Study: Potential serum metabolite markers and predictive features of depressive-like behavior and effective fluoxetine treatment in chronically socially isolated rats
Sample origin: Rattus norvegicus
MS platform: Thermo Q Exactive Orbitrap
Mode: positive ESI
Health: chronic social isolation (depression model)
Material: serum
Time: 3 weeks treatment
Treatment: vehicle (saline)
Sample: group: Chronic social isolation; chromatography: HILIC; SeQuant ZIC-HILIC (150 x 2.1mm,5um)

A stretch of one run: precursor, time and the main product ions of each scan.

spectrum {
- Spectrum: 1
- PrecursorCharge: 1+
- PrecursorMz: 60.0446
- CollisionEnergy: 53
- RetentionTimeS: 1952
m/z (Th);RelativeIntensity
50.6620;98
51.1233;93
52.8147;100
}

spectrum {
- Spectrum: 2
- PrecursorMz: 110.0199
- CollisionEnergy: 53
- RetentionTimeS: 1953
m/z (Th);RelativeIntensity
51.9301;82
63.0545;87
71.0105;84
99.1000;100
}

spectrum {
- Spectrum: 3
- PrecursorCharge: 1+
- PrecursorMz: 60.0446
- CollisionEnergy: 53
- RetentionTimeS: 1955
m/z (Th);RelativeIntensity
55.9902;1
60.0449;100
}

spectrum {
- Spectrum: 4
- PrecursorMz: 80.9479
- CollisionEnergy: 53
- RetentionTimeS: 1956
m/z (Th);RelativeIntensity
53.9980;16
54.0344;100
63.9676;4
}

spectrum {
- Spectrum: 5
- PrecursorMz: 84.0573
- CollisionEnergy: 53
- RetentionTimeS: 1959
m/z (Th);RelativeIntensity
51.8542;33
56.0500;100
74.6968;36
}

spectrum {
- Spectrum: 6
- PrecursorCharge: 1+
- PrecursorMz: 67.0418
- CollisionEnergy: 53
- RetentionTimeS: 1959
m/z (Th);RelativeIntensity
56.0663;92
58.5381;97
62.9477;100
}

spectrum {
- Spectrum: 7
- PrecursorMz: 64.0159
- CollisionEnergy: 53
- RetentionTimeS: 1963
m/z (Th);RelativeIntensity
59.8732;100
}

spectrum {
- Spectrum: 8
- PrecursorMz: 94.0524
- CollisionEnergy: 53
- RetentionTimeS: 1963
m/z (Th);RelativeIntensity
51.0705;49
53.0472;52
54.0344;100
70.8797;55
}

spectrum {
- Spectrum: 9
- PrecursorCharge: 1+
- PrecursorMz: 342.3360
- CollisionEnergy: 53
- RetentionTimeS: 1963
m/z (Th);RelativeIntensity
56.9169;36
278.1445;54
283.2632;100
342.3399;88
}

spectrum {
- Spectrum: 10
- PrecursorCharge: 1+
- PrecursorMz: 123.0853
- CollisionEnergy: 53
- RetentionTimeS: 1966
m/z (Th);RelativeIntensity
80.0498;12
95.0684;13
96.0750;10
123.0860;100
}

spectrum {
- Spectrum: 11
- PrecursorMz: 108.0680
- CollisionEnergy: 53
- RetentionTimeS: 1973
m/z (Th);RelativeIntensity
57.7578;81
61.7865;85
61.8653;77
67.4709;83
77.0359;81
78.9328;78
103.7383;96
105.0670;100
}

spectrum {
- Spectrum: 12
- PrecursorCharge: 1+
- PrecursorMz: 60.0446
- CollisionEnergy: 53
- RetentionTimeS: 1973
m/z (Th);RelativeIntensity
55.7906;100
}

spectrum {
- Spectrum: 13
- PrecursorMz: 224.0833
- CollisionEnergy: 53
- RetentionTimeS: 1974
m/z (Th);RelativeIntensity
55.9348;14
56.9427;90
72.9373;100
90.9480;29
113.9641;42
125.0158;20
131.9746;26
157.0801;8
159.9699;11
208.0244;8
}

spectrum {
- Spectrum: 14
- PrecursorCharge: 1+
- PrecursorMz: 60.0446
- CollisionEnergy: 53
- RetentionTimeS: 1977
m/z (Th);RelativeIntensity
58.1370;1
60.0449;100
}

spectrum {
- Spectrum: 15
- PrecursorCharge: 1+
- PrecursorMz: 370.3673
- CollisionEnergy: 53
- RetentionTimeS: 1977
m/z (Th);RelativeIntensity
52.7858;67
70.5533;81
78.3406;78
90.6723;72
131.0258;85
146.3327;100
156.2583;84
167.0539;95
370.3669;92
}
